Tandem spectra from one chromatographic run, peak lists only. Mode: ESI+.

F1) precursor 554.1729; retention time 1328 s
117.0346 / 3, 181.1445 / 2, 222.9397 / 2, 233.2817 / 4, 237.2354 / 2, 255.1869 / 3, 268.3122 / 2, 309.3148 / 3, 311.2021 / 3, 324.1957 / 3, 327.2223 / 6, 355.1116 / 2, 367.4419 / 3, 371.1021 / 79, 424.1435 / 3, 438.2086 / 3, 445.4578 / 5, 448.3985 / 4, 449.4152 / 3, 464.4599 / 2, 469.2070 / 2, 473.4887 / 4, 479.3190 / 3, 480.3716 / 3, 483.0603 / 2, 491.5201 / 22, 496.4785 / 3, 506.5436 / 4, 509.2360 / 30, 515.8835 / 2, 519.2633 / 9, 524.8964 / 3, 535.4801 / 25, 536.8631 / 35, 537.5213 / 100, 538.7131 / 4

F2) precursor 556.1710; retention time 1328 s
201.1049 / 7, 281.1008 / 5, 283.2607 / 10, 289.2101 / 4, 297.3087 / 4, 299.3062 / 12, 311.8483 / 5, 314.3478 / 4, 327.3152 / 4, 354.1970 / 7, 363.3868 / 4, 371.1255 / 17, 372.2203 / 6, 373.0798 / 50, 380.2623 / 5, 381.4478 / 5, 382.3285 / 6, 407.4750 / 4, 413.7366 / 6, 419.4974 / 3, 439.3494 / 6, 445.9597 / 4, 474.4970 / 5, 475.4919 / 17, 483.4001 / 7, 493.3366 / 40, 495.5215 / 11, 496.3140 / 11, 510.3886 / 15, 511.4085 / 32, 520.4012 / 9, 521.3460 / 7, 526.2289 / 5, 537.4899 / 23, 538.5615 / 100, 539.5651 / 51

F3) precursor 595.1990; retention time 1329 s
184.1954 / 7, 309.3523 / 6, 333.3861 / 7, 338.3719 / 12, 339.1124 / 14, 340.8346 / 7, 365.3204 / 6, 373.0231 / 23, 409.3354 / 10, 425.3214 / 8, 447.0378 / 7, 461.4243 / 7, 487.1110 / 10, 488.1492 / 9, 489.5608 / 13, 497.5015 / 10, 517.3124 / 6, 519.3073 / 8, 521.3439 / 8, 531.1876 / 19, 532.6531 / 24, 534.5035 / 8, 535.3755 / 49, 537.3175 / 27, 547.1461 / 6, 548.4368 / 9, 549.7986 / 17, 550.5469 / 18, 558.8436 / 8, 559.4966 / 11, 576.5219 / 45, 577.4699 / 100, 578.3605 / 10, 579.1573 / 20, 580.0669 / 12, 586.5978 / 12

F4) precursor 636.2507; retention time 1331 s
184.0438 / 16, 305.1897 / 10, 341.3697 / 8, 353.0416 / 21, 354.1523 / 4, 355.1650 / 4, 371.0649 / 97, 379.2204 / 5, 417.2066 / 6, 433.3547 / 5, 445.0902 / 4, 451.3455 / 10, 452.3581 / 4, 495.4628 / 11, 506.5385 / 4, 518.4095 / 6, 519.2516 / 15, 524.5136 / 21, 531.3823 / 4, 537.4464 / 5, 538.4423 / 7, 561.5007 / 8, 562.4865 / 7, 573.4662 / 12, 575.7170 / 8, 576.4896 / 6, 578.4123 / 5, 579.3221 / 20, 580.3967 / 8, 591.4218 / 100, 592.6608 / 10, 600.5083 / 5, 601.4908 / 4, 617.7001 / 36, 618.5067 / 64, 619.5191 / 16

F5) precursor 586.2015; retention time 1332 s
223.1009 / 3, 224.0788 / 1, 225.0661 / 5, 226.0319 / 1, 227.1427 / 3, 298.3156 / 1, 299.1705 / 2, 301.0369 / 1, 357.0359 / 5, 358.1868 / 5, 359.1763 / 8, 371.1222 / 11, 372.1395 / 17, 373.1139 / 99, 374.0994 / 48, 375.1151 / 100, 447.1580 / 2, 449.1517 / 3, 505.3000 / 1, 507.2246 / 2, 521.5560 / 1, 522.4847 / 3, 523.2610 / 27, 528.4386 / 1, 540.3981 / 2, 541.2808 / 3, 568.4072 / 2

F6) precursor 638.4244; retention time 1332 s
100.1117 / 100, 101.1151 / 8, 114.9506 / 2, 123.0787 / 2, 184.0722 / 14, 248.0971 / 2, 287.7167 / 2, 338.0288 / 2, 349.1796 / 2, 383.2760 / 2, 393.0843 / 5, 394.0887 / 5, 433.3267 / 2, 470.1199 / 4, 497.3727 / 2, 524.5519 / 2, 525.1763 / 8, 526.1803 / 22, 535.5048 / 2, 581.2393 / 8, 582.2419 / 63, 583.1633 / 2

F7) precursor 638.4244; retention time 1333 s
184.0705 / 1, 371.0274 / 2, 372.1960 / 2, 373.2440 / 5, 427.1228 / 1, 453.4231 / 3, 464.2353 / 1, 497.4295 / 8, 503.4744 / 2, 521.3330 / 1, 525.3134 / 2, 526.1883 / 6, 539.4102 / 1, 557.4995 / 3, 575.4253 / 8, 578.3859 / 2, 579.4042 / 2, 580.4179 / 2, 581.3541 / 15, 582.2711 / 100, 583.2384 / 6, 593.4453 / 12, 618.7571 / 1, 619.6800 / 4, 620.5369 / 7, 621.6255 / 2

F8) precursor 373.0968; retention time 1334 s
106.0863 / 5, 109.0596 / 2, 149.0446 / 2, 243.2755 / 2, 264.9185 / 2, 266.9965 / 4, 267.9951 / 2, 268.9951 / 13, 270.9749 / 5, 280.1513 / 2, 283.0457 / 4, 283.2626 / 10, 284.2678 / 2, 285.0078 / 28, 286.0086 / 15, 287.0054 / 100, 299.8257 / 2, 301.0579 / 5, 341.0341 / 3, 357.0659 / 71

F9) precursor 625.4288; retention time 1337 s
195.0555 / 18, 216.9765 / 9, 219.2221 / 100, 296.1762 / 9, 339.2929 / 17, 361.2370 / 11, 369.1319 / 21, 379.3386 / 9, 393.4114 / 9, 395.2637 / 9, 431.3024 / 16, 437.2560 / 12, 439.3832 / 19, 440.4175 / 69, 478.6608 / 9, 484.4659 / 22, 495.2191 / 18, 519.5238 / 9, 525.3508 / 10, 527.1813 / 18, 538.1835 / 11, 544.6052 / 16, 549.5315 / 14, 551.3986 / 21, 561.4593 / 12, 562.4852 / 37, 565.2675 / 32, 567.4193 / 27, 579.4508 / 15, 580.4687 / 17, 583.7722 / 10, 589.4327 / 18, 593.3488 / 9, 606.6971 / 33, 607.4139 / 82, 608.2736 / 25

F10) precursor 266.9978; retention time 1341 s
98.9838 / 1, 123.0801 / 1, 169.0852 / 1, 249.1826 / 1, 250.9655 / 1, 251.9753 / 1, 266.9979 / 100

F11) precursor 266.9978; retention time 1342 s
93.1243 / 2, 95.1231 / 10, 99.1259 / 3, 109.0314 / 10, 122.9906 / 4, 135.0879 / 4, 137.1283 / 7, 139.1327 / 3, 141.1413 / 3, 149.1852 / 5, 151.1408 / 10, 155.0726 / 6, 161.1130 / 3, 164.1055 / 3, 169.1025 / 21, 175.1834 / 3, 179.0822 / 5, 183.1076 / 4, 189.1081 / 5, 191.1884 / 10, 193.1597 / 6, 205.1760 / 4, 207.1371 / 14, 208.1212 / 5, 209.1324 / 7, 211.0176 / 21, 213.2208 / 3, 221.1873 / 8, 224.2483 / 4, 225.0908 / 9, 231.1808 / 32, 235.1399 / 5, 239.2179 / 11, 248.2882 / 23, 249.1508 / 100, 250.1827 / 7

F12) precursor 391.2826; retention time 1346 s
113.0604 / 28, 148.9937 / 88, 166.9757 / 23, 251.2332 / 2, 261.2310 / 16, 275.2273 / 1, 279.1164 / 100, 280.0899 / 2, 307.3730 / 1, 328.2761 / 2, 333.1701 / 1, 345.3972 / 1, 346.2579 / 2, 355.3414 / 2, 373.4002 / 11, 374.2293 / 1

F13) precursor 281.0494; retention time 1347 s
97.0794 / 2, 105.0382 / 2, 109.0972 / 2, 111.1346 / 2, 113.1178 / 2, 123.1177 / 2, 125.0761 / 2, 137.0992 / 4, 139.1583 / 2, 143.1403 / 2, 149.0218 / 2, 149.9287 / 2, 153.1522 / 3, 155.1323 / 2, 165.1066 / 2, 169.0280 / 2, 175.1834 / 2, 180.1758 / 2, 181.1787 / 3, 193.1226 / 3, 197.0220 / 2, 203.1680 / 2, 207.1705 / 7, 209.2160 / 4, 221.0509 / 20, 221.9849 / 3, 223.1045 / 4, 225.2825 / 2, 227.0121 / 2, 235.2228 / 14, 236.2407 / 3, 239.1789 / 4, 245.1573 / 10, 262.2753 / 8, 263.1792 / 100, 264.1224 / 7

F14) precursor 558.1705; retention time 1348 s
211.1533 / 10, 253.0624 / 9, 298.9486 / 9, 313.1021 / 37, 337.1548 / 10, 353.2539 / 7, 368.3410 / 7, 374.1069 / 12, 375.1131 / 14, 398.4626 / 8, 411.4174 / 11, 417.3754 / 14, 437.3551 / 11, 441.3840 / 9, 446.3442 / 11, 453.4817 / 9, 455.2931 / 13, 463.0730 / 9, 470.2860 / 17, 477.2719 / 28, 483.2771 / 8, 484.2229 / 10, 494.3765 / 25, 495.4416 / 80, 498.2311 / 8, 500.3120 / 9, 501.2540 / 11, 512.8159 / 30, 513.5580 / 43, 516.0984 / 12, 522.5422 / 17, 523.3655 / 9, 539.5153 / 29, 540.4291 / 100, 541.3718 / 92, 549.2977 / 23

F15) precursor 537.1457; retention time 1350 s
101.9584 / 3, 149.0441 / 65, 150.0422 / 9, 167.0544 / 10, 184.0717 / 6, 221.0832 / 13, 222.0813 / 6, 223.0625 / 9, 239.0922 / 8, 240.0944 / 4, 263.9007 / 10, 281.0496 / 48, 282.0501 / 54, 299.0601 / 59, 300.0604 / 70, 304.9013 / 27, 322.9131 / 40, 327.9607 / 5, 341.0152 / 4, 342.0171 / 10, 344.9750 / 12, 345.9756 / 19, 348.3457 / 3, 359.0257 / 8, 360.0280 / 12, 360.8370 / 19, 394.8395 / 5, 415.0341 / 17, 416.0348 / 50, 419.8502 / 100, 435.8448 / 12, 436.8536 / 12, 453.8559 / 14, 478.8626 / 94

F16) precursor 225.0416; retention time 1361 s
69.0734 / 1, 81.1096 / 2, 95.1264 / 2, 97.0341 / 2, 99.9082 / 3, 105.1195 / 5, 109.0954 / 5, 115.0439 / 1, 119.0340 / 3, 121.0873 / 1, 123.0583 / 3, 135.1655 / 2, 140.0182 / 2, 141.1043 / 14, 151.1129 / 2, 155.0464 / 5, 161.1568 / 3, 163.1085 / 3, 165.1920 / 9, 166.0318 / 1, 167.0824 / 7, 171.1089 / 2, 179.1441 / 23, 181.2058 / 2, 183.1226 / 27, 189.2065 / 15, 193.1788 / 4, 207.0822 / 100, 208.1502 / 15, 208.9948 / 96, 211.0636 / 3

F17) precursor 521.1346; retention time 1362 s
155.0934 / 2, 169.2055 / 2, 223.1288 / 2, 239.1262 / 3, 281.0594 / 29, 282.0410 / 10, 283.0775 / 33, 297.3029 / 2, 299.0302 / 3, 300.9397 / 3, 303.2056 / 2, 327.1967 / 4, 339.1519 / 4, 390.3309 / 2, 417.1441 / 3, 440.4505 / 2, 442.9551 / 2, 444.9620 / 2, 448.3591 / 1, 457.4662 / 2, 458.4657 / 2, 459.3874 / 2, 461.2781 / 11, 462.4246 / 1, 463.4525 / 3, 475.3315 / 9, 476.3283 / 8, 477.4292 / 2, 485.3692 / 3, 502.4677 / 13, 503.4622 / 29, 504.4701 / 11, 505.1654 / 100, 506.0332 / 2, 511.5931 / 2, 512.7111 / 2

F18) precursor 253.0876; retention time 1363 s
83.0773 / 2, 97.1280 / 5, 111.0409 / 3, 113.0839 / 3, 115.0857 / 2, 125.1330 / 2, 127.0261 / 2, 133.0734 / 2, 135.1490 / 3, 137.1004 / 8, 141.0219 / 3, 147.1754 / 3, 151.0299 / 4, 153.1537 / 2, 155.1211 / 1, 161.2040 / 2, 165.0956 / 3, 168.9850 / 10, 174.9754 / 4, 177.0934 / 10, 179.1956 / 3, 189.1287 / 2, 193.1106 / 29, 195.0269 / 32, 195.9635 / 2, 197.1492 / 11, 207.1603 / 7, 210.0939 / 3, 211.0165 / 62, 211.9170 / 2, 217.1600 / 34, 218.0358 / 3, 225.2043 / 7, 233.8381 / 1, 235.1565 / 100, 236.2216 / 2

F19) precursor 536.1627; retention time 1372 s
100.1117 / 3, 147.0652 / 3, 149.0441 / 46, 167.0546 / 9, 184.0724 / 2, 221.0830 / 11, 223.0622 / 8, 225.0417 / 2, 239.0934 / 4, 281.0498 / 76, 297.0842 / 2, 299.0603 / 100, 302.9120 / 2, 320.9183 / 3, 322.9133 / 2, 326.9646 / 4, 341.0160 / 11, 344.9748 / 15, 355.0706 / 1, 358.8430 / 1, 359.0264 / 13, 392.8490 / 1, 415.0347 / 58, 417.8552 / 8, 433.8459 / 1, 434.8594 / 2, 451.8578 / 2, 476.8679 / 16, 477.8665 / 2, 503.1047 / 6

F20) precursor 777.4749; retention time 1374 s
135.0794 / 13, 136.0900 / 2, 149.0950 / 5, 160.9878 / 2, 163.1472 / 3, 172.1198 / 2, 184.0722 / 56, 185.0760 / 5, 189.1267 / 4, 191.1419 / 100, 219.8782 / 2, 318.1446 / 6, 321.1831 / 5, 323.1985 / 6, 377.2460 / 4, 428.8902 / 2, 448.7395 / 2, 452.2046 / 2, 657.4120 / 2

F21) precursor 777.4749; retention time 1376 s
184.0466 / 3, 191.2300 / 3, 321.2145 / 7, 377.2368 / 11, 392.2092 / 1, 395.2611 / 1, 422.3792 / 4, 463.3079 / 3, 491.3329 / 1, 504.3339 / 2, 508.3715 / 3, 518.3419 / 2, 528.2711 / 3, 584.3569 / 6, 591.5405 / 1, 592.6919 / 5, 602.3702 / 2, 640.3298 / 17, 652.9424 / 1, 658.2360 / 3, 678.5128 / 3, 695.4358 / 4, 696.4343 / 100, 697.5579 / 1, 698.4285 / 2, 714.4526 / 5, 718.9023 / 1, 719.8129 / 1, 758.8531 / 3, 759.6400 / 8

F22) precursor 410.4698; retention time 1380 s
97.1140 / 4, 99.1011 / 5, 101.0042 / 5, 115.0809 / 4, 123.0553 / 6, 137.0715 / 2, 141.1134 / 6, 163.8984 / 3, 165.0466 / 3, 179.1383 / 3, 181.0637 / 4, 215.1143 / 3, 216.9517 / 100, 269.1604 / 3, 289.3263 / 2, 293.1697 / 3, 305.2244 / 3, 311.2968 / 2, 313.3245 / 5, 323.2558 / 2, 325.1466 / 3, 328.2423 / 7, 347.2363 / 6, 350.2384 / 13, 351.3666 / 5, 352.3131 / 5, 354.3284 / 3, 364.2200 / 9, 365.3354 / 52, 366.2771 / 2, 367.4556 / 2, 369.1106 / 16, 374.3210 / 3, 375.2908 / 6, 392.2801 / 59, 393.2578 / 27

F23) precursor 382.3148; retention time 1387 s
100.0674 / 4, 103.0749 / 100, 109.1018 / 4, 125.0190 / 3, 186.1734 / 4, 222.1482 / 4, 269.1709 / 12, 270.1764 / 5, 316.1080 / 4, 322.2132 / 20, 325.2347 / 9, 326.2354 / 7, 340.2191 / 5, 346.3641 / 4, 364.3300 / 7

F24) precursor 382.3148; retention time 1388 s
87.0788 / 2, 103.0956 / 100, 167.1961 / 2, 171.0916 / 2, 175.0741 / 48, 220.2661 / 3, 227.2834 / 2, 250.2906 / 3, 252.1342 / 3, 264.0066 / 2, 269.2633 / 5, 270.2368 / 5, 271.0513 / 3, 276.2895 / 4, 297.0945 / 2, 310.2489 / 2, 311.2552 / 3, 312.2149 / 3, 319.2291 / 2, 321.2188 / 5, 322.2518 / 23, 323.3319 / 5, 324.2329 / 4, 325.3607 / 3, 326.2632 / 3, 336.3412 / 4, 337.2234 / 32, 338.1705 / 4, 339.1810 / 7, 340.1478 / 4, 341.1603 / 51, 341.8071 / 4, 346.2772 / 4, 347.3983 / 5, 364.3028 / 79, 365.3681 / 17

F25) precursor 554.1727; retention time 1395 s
141.0426 / 5, 195.1061 / 5, 227.1106 / 4, 259.2662 / 5, 297.2316 / 7, 307.2524 / 7, 327.2738 / 7, 339.9652 / 6, 343.2430 / 5, 363.3550 / 6, 373.2183 / 6, 393.3842 / 6, 411.4600 / 7, 421.3775 / 7, 424.3398 / 9, 437.3017 / 8, 449.4645 / 7, 455.2207 / 5, 458.1248 / 5, 463.3868 / 8, 465.8455 / 5, 472.7198 / 11, 473.4987 / 27, 478.5629 / 5, 490.7173 / 14, 491.4654 / 51, 494.2749 / 14, 495.3429 / 7, 508.4397 / 23, 509.4453 / 100, 510.5463 / 11, 518.3976 / 16, 531.4740 / 6, 535.6025 / 20, 536.4065 / 65, 537.4206 / 59

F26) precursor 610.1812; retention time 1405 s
100.1116 / 2, 147.0661 / 1, 149.0440 / 17, 167.0544 / 4, 184.0719 / 7, 221.0829 / 25, 225.0406 / 2, 239.0932 / 15, 266.9972 / 4, 268.9745 / 1, 281.0495 / 16, 285.0079 / 29, 299.0600 / 18, 341.0164 / 1, 344.9738 / 5, 355.0677 / 100, 359.0260 / 1, 400.9823 / 11, 415.0344 / 10, 418.9926 / 6, 425.3274 / 3, 489.0506 / 3

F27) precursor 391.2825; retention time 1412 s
113.0228 / 33, 123.0320 / 1, 148.9641 / 94, 166.9503 / 25, 179.1478 / 1, 237.2990 / 1, 247.0825 / 1, 251.1506 / 3, 260.9845 / 25, 279.0746 / 100, 328.2427 / 2, 331.2311 / 2, 333.2020 / 1, 335.0929 / 3, 346.2345 / 2, 355.7517 / 2, 363.3604 / 1, 373.2745 / 12, 374.2090 / 2

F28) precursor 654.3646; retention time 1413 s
341.3102 / 3, 369.2651 / 3, 383.7315 / 2, 385.3121 / 3, 388.0876 / 2, 414.2429 / 2, 416.3712 / 2, 437.4153 / 2, 460.1354 / 2, 469.4051 / 9, 495.4656 / 2, 532.9578 / 2, 536.7582 / 2, 540.3729 / 2, 555.4448 / 4, 556.4749 / 2, 557.4631 / 2, 573.5254 / 4, 578.5588 / 2, 591.5283 / 16, 592.1491 / 2, 594.3843 / 6, 596.5759 / 7, 598.5292 / 2, 606.2855 / 3, 609.5620 / 10, 611.4602 / 3, 618.5618 / 3, 619.5284 / 2, 622.5146 / 3, 624.3338 / 2, 635.7413 / 3, 636.4806 / 17, 637.3619 / 100, 638.1852 / 3, 645.5315 / 5

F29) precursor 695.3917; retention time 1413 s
90.0514 / 3, 95.9402 / 4, 96.0901 / 4, 100.1119 / 4, 137.0196 / 4, 161.1157 / 4, 172.1364 / 3, 184.0722 / 25, 184.9740 / 4, 202.7936 / 4, 296.0729 / 4, 307.7690 / 5, 313.2753 / 5, 327.1779 / 5, 353.1858 / 21, 489.9471 / 3, 515.5342 / 4, 525.2122 / 8, 581.2755 / 45, 637.3378 / 100

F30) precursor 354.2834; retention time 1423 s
103.0660 / 100, 119.0408 / 1, 175.0677 / 79, 267.0549 / 3, 309.1903 / 3, 318.3190 / 2, 336.3148 / 11, 337.2628 / 36

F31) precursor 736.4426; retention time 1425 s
100.1117 / 46, 124.9991 / 3, 162.8879 / 1, 184.0723 / 90, 185.0761 / 17, 186.0766 / 7, 202.9008 / 1, 209.9652 / 1, 212.7981 / 1, 241.0621 / 2, 252.2410 / 1, 297.1261 / 2, 353.1858 / 32, 380.9619 / 1, 389.9614 / 1, 487.0906 / 1, 525.2153 / 8, 567.5692 / 1, 581.2765 / 50, 637.3385 / 100

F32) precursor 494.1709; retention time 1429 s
123.0821 / 3, 184.1000 / 5, 239.1254 / 3, 289.2769 / 3, 293.2218 / 3, 302.9993 / 2, 327.9872 / 2, 337.2355 / 3, 339.2453 / 4, 353.3707 / 2, 374.3100 / 3, 393.4516 / 3, 395.2744 / 4, 405.3709 / 3, 409.0922 / 2, 413.2238 / 4, 415.1104 / 2, 417.4662 / 2, 431.3755 / 46, 432.4698 / 3, 434.4527 / 7, 435.3607 / 2, 445.1671 / 9, 446.2725 / 2, 448.3945 / 14, 449.3702 / 100, 450.2173 / 2, 451.1390 / 3, 452.1738 / 3, 457.8306 / 5, 458.6856 / 4, 459.5421 / 6, 462.4705 / 3, 475.4399 / 27, 476.4047 / 68, 477.3766 / 12

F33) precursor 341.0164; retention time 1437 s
111.0939 / 9, 123.1352 / 12, 127.0841 / 5, 137.1247 / 6, 149.1748 / 6, 165.1787 / 7, 193.0461 / 7, 200.9630 / 6, 222.1184 / 6, 227.2549 / 6, 229.1471 / 5, 249.3022 / 6, 261.9802 / 6, 263.2003 / 11, 265.0983 / 8, 267.2337 / 37, 269.1538 / 6, 277.2559 / 8, 281.2455 / 81, 282.9599 / 8, 285.2559 / 23, 295.0697 / 18, 296.1874 / 41, 297.1899 / 9, 298.3091 / 5, 299.3467 / 51, 305.2874 / 11, 306.2098 / 6, 309.3133 / 21, 312.3506 / 15, 313.3136 / 6, 322.2659 / 22, 323.2430 / 100, 324.3523 / 15, 324.9926 / 87, 325.9586 / 69

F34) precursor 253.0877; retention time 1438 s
67.0740 / 1, 81.0632 / 2, 97.1177 / 4, 109.0874 / 6, 121.0887 / 4, 122.9951 / 5, 125.0602 / 8, 127.0837 / 3, 136.9807 / 4, 141.1075 / 3, 145.1832 / 1, 150.0483 / 3, 151.1488 / 2, 153.0340 / 2, 155.0713 / 6, 161.1114 / 3, 169.0439 / 3, 174.9637 / 5, 177.0450 / 4, 178.2136 / 2, 179.0961 / 2, 191.1956 / 2, 193.0002 / 15, 194.9765 / 45, 196.1169 / 2, 197.1077 / 8, 207.1643 / 13, 208.0613 / 3, 209.1270 / 1, 210.9243 / 73, 211.8233 / 5, 217.1416 / 12, 225.1996 / 6, 235.1501 / 100, 236.1173 / 5, 237.9674 / 1

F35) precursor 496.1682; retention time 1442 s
104.1433 / 6, 133.1677 / 1, 184.1356 / 24, 283.2061 / 1, 308.2607 / 1, 323.2377 / 1, 355.4230 / 6, 356.0775 / 1, 375.3250 / 1, 379.3442 / 2, 407.2724 / 2, 415.3347 / 3, 432.4147 / 1, 433.3686 / 13, 435.3078 / 3, 436.4818 / 2, 438.3668 / 2, 451.5316 / 23, 452.5387 / 2, 460.3379 / 1, 461.4412 / 4, 468.3093 / 1, 473.3364 / 1, 477.7276 / 10, 478.3896 / 100, 479.3803 / 17, 488.9797 / 1

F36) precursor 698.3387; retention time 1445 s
99.0255 / 2, 184.0717 / 4, 192.9652 / 1, 196.8544 / 1, 245.7582 / 1, 253.7519 / 1, 329.0947 / 10, 385.1601 / 3, 409.0612 / 5, 485.0946 / 2, 503.1183 / 1, 541.1542 / 37, 597.2162 / 100, 640.6444 / 1, 653.2777 / 74, 689.3813 / 1

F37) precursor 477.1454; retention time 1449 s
123.1285 / 4, 154.1705 / 4, 181.0602 / 4, 193.1989 / 4, 222.1429 / 7, 291.1802 / 4, 329.1482 / 5, 339.3038 / 4, 341.2460 / 6, 347.1476 / 3, 354.7388 / 4, 361.2843 / 4, 365.0552 / 6, 369.1726 / 3, 370.1592 / 22, 371.1997 / 11, 372.1395 / 24, 377.3673 / 3, 388.4019 / 4, 396.1676 / 5, 401.3831 / 3, 403.2873 / 5, 405.4942 / 5, 414.2638 / 4, 417.1094 / 13, 419.3590 / 12, 421.2734 / 5, 431.3346 / 11, 432.3074 / 9, 434.3545 / 5, 435.2413 / 5, 444.2249 / 3, 449.4768 / 4, 458.4783 / 19, 459.3877 / 100, 460.2206 / 90

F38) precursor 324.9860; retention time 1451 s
111.1505 / 3, 123.1004 / 7, 137.0264 / 3, 151.1047 / 2, 155.0836 / 2, 163.1511 / 3, 167.0835 / 4, 184.9965 / 3, 193.1489 / 4, 194.0599 / 2, 199.2492 / 3, 209.1549 / 3, 211.1585 / 2, 219.2013 / 4, 223.1753 / 4, 226.2325 / 2, 237.2615 / 3, 247.1240 / 3, 249.0940 / 2, 251.1285 / 3, 253.2970 / 2, 261.2441 / 5, 265.1929 / 13, 266.2013 / 3, 267.1484 / 9, 268.1953 / 6, 269.1884 / 3, 279.1977 / 11, 280.1614 / 5, 281.2088 / 3, 288.2752 / 3, 289.2336 / 13, 305.2560 / 2, 306.2226 / 17, 307.2163 / 100, 308.2840 / 7

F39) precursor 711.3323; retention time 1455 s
207.0772 / 7, 244.0910 / 8, 311.3780 / 8, 319.1107 / 8, 367.2174 / 12, 386.2079 / 8, 422.3422 / 8, 433.3546 / 7, 506.9879 / 10, 521.4335 / 8, 531.5143 / 9, 557.8561 / 8, 571.4957 / 14, 595.5576 / 7, 598.4601 / 10, 612.6362 / 9, 613.3771 / 9, 614.5272 / 34, 618.2948 / 10, 621.2629 / 9, 630.9987 / 18, 631.5992 / 31, 636.1063 / 8, 649.4653 / 42, 652.7095 / 26, 654.1583 / 100, 655.1866 / 9, 656.4331 / 8, 666.5746 / 14, 667.4346 / 67, 674.6665 / 7, 676.4103 / 12, 680.3688 / 11, 693.6608 / 18, 694.5283 / 60, 695.6984 / 33

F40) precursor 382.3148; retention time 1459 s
99.0740 / 2, 103.0359 / 100, 109.1282 / 3, 130.0685 / 1, 151.1296 / 2, 175.0019 / 61, 193.0958 / 3, 222.1479 / 1, 228.1339 / 2, 232.1498 / 3, 245.1756 / 3, 248.0981 / 3, 256.2513 / 2, 266.1417 / 4, 268.3005 / 1, 270.2101 / 2, 277.1344 / 2, 278.1600 / 2, 283.1882 / 2, 294.2441 / 2, 296.8975 / 2, 298.3369 / 2, 308.3779 / 4, 319.1844 / 3, 322.1931 / 15, 324.2803 / 4, 326.3450 / 2, 337.1664 / 39, 338.8027 / 3, 346.3413 / 8, 347.3972 / 5, 349.0350 / 2, 364.2962 / 49, 365.2719 / 14, 366.3630 / 2, 382.3199 / 4

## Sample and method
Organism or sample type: Mus musculus
Acquired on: LTQ Orbitrap Velos Pro
Sample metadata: material: lung; method: lipidomics LC-MS/MS positive mode, LTQ Orbitrap Velos Pro; treatment: mock inoculation (PBS); time: 7 days
Title: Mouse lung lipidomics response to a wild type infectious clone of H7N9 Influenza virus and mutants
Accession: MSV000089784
